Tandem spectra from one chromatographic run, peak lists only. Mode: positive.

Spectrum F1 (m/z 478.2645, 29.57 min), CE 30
strong (30-100%)	50.9679; 113.0591; 148.8298; 98.0651; 55.9518; 248.0888

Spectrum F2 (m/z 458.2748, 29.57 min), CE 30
strong (30-100%)	88.1118; 105.8757; 59.0605; 216.9604; 235.0301

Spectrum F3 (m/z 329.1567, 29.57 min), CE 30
strong (30-100%)	329.1582; 96.0509; 126.9152; 74.0546; 255.1216

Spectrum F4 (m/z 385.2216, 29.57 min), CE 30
strong (30-100%)	97.0647; 137.0580; 195.2752; 56.2854

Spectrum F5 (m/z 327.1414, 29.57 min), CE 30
strong (30-100%)	233.6602; 71.4473

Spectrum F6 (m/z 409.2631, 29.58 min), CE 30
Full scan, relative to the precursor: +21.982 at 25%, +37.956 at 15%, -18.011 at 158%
strong (30-100%)	123.0805; 298.8098; 168.9612; 98.8850; 120.0806

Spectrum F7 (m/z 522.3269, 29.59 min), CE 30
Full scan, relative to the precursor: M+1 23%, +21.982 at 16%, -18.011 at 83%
strong (30-100%)	97.0649; 100.1377; 214.0436; 95.0498

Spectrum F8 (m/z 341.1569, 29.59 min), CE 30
strong (30-100%)	341.1558; 97.0646; 209.0795; 312.7015; 286.2501; 162.0015

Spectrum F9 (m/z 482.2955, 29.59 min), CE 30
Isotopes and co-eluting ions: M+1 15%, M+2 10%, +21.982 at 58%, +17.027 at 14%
strong (30-100%)	91.5120; 90.6531; 268.9925; 79.9449; 117.2671

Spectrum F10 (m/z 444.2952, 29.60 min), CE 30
strong (30-100%)	88.1121; 134.0081; 397.4648; 101.0590

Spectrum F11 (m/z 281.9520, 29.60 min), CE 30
strong (30-100%)	104.9922
medium (5-30%)	194.1602; 96.9152

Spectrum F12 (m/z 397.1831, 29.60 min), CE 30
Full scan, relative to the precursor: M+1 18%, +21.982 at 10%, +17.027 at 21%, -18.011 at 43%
strong (30-100%)	286.7787; 321.5912; 61.6279; 101.3538; 125.2539; 153.5368; 73.3807

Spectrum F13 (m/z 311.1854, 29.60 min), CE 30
strong (30-100%)	123.0807; 55.9065; 88.1034; 73.0858

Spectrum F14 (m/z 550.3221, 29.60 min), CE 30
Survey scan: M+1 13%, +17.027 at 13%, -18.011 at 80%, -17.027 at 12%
strong (30-100%)	74.0962; 242.6236; 141.3626; 66.3238; 247.1850; 64.5050; 58.3885; 328.0821; 157.4802

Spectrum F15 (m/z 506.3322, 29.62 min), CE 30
strong (30-100%)	88.1120; 97.0648; 123.0794; 99.0441; 315.0928; 113.0594

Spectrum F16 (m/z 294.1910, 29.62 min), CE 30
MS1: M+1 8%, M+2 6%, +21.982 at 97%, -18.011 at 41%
strong (30-100%)	54.7860

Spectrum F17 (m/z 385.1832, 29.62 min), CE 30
strong (30-100%)	97.0645; 123.0408; 88.1119; 109.0650; 145.9888

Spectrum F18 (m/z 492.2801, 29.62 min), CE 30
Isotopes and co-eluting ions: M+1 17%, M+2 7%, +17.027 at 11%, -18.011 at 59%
strong (30-100%)	88.1117; 97.0652; 74.0963; 59.0605; 94.9463; 69.0702

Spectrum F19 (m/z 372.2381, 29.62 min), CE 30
strong (30-100%)	88.1120; 74.0965; 75.8242; 285.3525
medium (5-30%)	51.8260; 53.7708; 70.4999; 55.6755

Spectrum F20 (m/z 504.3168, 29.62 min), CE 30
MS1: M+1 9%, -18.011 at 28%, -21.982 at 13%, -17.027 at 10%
strong (30-100%)	88.1118; 59.0605; 102.1275; 128.1626; 306.3409; 203.7997; 370.6936; 132.8230

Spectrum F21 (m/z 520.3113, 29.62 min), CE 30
strong (30-100%)	88.1117; 190.9962; 433.6716; 58.9602

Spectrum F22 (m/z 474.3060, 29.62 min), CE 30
strong (30-100%)	88.1117; 74.0964; 86.0841; 122.1759; 66.5804; 102.2117; 53.4331

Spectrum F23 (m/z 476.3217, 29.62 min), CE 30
strong (30-100%)	59.0601; 88.1120; 151.1091; 113.0593; 97.0645; 60.8991; 382.7512; 183.9463

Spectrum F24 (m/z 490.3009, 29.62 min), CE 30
strong (30-100%)	88.1122; 102.1284; 169.0851; 386.7300; 59.0604

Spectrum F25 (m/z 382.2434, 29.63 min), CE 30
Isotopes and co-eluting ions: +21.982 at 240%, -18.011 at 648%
strong (30-100%)	277.5474; 75.6367; 145.7075; 90.8318; 58.5868; 169.0843; 64.7883; 76.4411

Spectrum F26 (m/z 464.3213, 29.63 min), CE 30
strong (30-100%)	97.0656; 88.1117; 92.9275; 242.9170; 313.3814

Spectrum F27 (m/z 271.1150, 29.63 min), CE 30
strong (30-100%)	113.0595; 115.0753; 83.9314

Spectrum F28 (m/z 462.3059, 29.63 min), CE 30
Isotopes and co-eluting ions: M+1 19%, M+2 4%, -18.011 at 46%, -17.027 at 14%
strong (30-100%)	88.1119; 97.0648; 59.0603; 143.8568; 161.8490; 167.9397; 209.8854; 134.8429; 142.9791

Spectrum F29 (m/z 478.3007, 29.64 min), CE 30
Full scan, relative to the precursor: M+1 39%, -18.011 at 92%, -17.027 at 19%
strong (30-100%)	99.0443; 59.0603; 202.2839; 115.0757; 89.4731; 185.3037; 56.3514; 59.5996

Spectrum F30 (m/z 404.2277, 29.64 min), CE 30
strong (30-100%)	88.1124; 113.0595; 97.0643; 174.0275; 50.0411; 335.2948; 157.8555; 234.2787; 182.8433

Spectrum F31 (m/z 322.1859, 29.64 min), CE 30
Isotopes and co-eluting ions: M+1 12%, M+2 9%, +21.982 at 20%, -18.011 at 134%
strong (30-100%)	219.4087; 141.1814

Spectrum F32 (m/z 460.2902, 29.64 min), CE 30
strong (30-100%)	88.1117; 119.0852; 74.0963; 209.9806; 333.7414; 129.0091; 241.2534; 254.2776

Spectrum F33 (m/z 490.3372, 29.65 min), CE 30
strong (30-100%)	88.1121; 59.0603; 366.5200; 164.7518; 156.7386; 74.9904; 64.5055

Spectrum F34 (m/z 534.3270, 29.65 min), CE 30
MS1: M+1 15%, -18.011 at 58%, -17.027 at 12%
strong (30-100%)	88.1120; 104.9418; 115.4041; 324.7626; 70.8582

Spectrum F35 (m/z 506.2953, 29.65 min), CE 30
strong (30-100%)	88.1120; 97.0647; 351.7871

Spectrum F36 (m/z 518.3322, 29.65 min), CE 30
strong (30-100%)	65.9634; 59.0604; 88.1118; 90.0967; 143.0032; 175.9234

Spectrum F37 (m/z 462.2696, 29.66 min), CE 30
strong (30-100%)	88.1116; 99.0442; 97.0643; 156.1838; 115.0744; 449.6617

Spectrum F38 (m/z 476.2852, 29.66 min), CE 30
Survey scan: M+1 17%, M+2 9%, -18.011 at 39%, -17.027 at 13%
strong (30-100%)	88.1120; 59.0605; 74.0963; 102.1287; 256.0788; 123.0811; 168.0888

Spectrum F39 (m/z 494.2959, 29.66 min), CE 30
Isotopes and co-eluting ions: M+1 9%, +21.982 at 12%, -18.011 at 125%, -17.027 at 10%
strong (30-100%)	99.0444; 170.5141; 115.0864; 136.3439; 144.5747; 107.8009

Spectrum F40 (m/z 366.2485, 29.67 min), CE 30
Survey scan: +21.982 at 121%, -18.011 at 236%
strong (30-100%)	103.4795; 80.8870; 124.8067; 339.1340; 119.0400; 55.5078

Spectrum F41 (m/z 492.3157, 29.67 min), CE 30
strong (30-100%)	97.0653; 74.0962; 292.3145; 70.0902

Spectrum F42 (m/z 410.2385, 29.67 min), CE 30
strong (30-100%)	101.0600; 50.2949; 287.5230; 123.4943; 335.6370; 52.0619; 83.3145; 133.9530

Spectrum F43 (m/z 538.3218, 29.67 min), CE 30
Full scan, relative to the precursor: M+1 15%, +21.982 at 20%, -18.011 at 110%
strong (30-100%)	288.3095; 71.9341; 209.9183; 496.8985

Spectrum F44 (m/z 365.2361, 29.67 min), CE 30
strong (30-100%)	104.9926; 80.0974; 108.2521; 53.2154

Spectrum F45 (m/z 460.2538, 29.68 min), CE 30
strong (30-100%)	88.1121; 119.0849; 228.8142; 99.0434

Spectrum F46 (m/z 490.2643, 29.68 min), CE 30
strong (30-100%)	88.1119; 97.0643; 113.0601; 121.0474; 99.0440; 88.0927

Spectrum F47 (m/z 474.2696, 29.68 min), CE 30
strong (30-100%)	88.1119; 59.0604; 113.0595; 332.7468; 79.0889; 101.0596; 66.9295; 93.9327

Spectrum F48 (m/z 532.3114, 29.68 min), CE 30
strong (30-100%)	88.1121; 520.5657; 125.1709; 146.7928; 76.7758; 64.0052; 62.7045

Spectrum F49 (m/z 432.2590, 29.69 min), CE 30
strong (30-100%)	88.1121; 193.8514; 59.0604; 97.0649; 102.1280; 123.0803; 53.0588; 74.0966

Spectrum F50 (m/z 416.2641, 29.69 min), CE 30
strong (30-100%)	88.1117; 74.0964; 176.5548; 79.8151; 107.9098

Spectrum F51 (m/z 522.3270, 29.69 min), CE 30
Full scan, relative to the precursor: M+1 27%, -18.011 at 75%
strong (30-100%)	99.0439; 101.0598; 88.1117; 97.0649; 138.8351

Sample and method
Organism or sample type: Caenorhabditis elegans
Instrument: Thermo Orbitrap ID-X Tribrid
Genotype: osm-8(dr170) mutant
Method: positive mode lipidomics, C18
Time: day 1 adult
Material: whole worms (day 1 adults)
Medium: NGM plates with OP50, 51 mM NaCl
Sample: sample source: C.Elegans tissue
Title: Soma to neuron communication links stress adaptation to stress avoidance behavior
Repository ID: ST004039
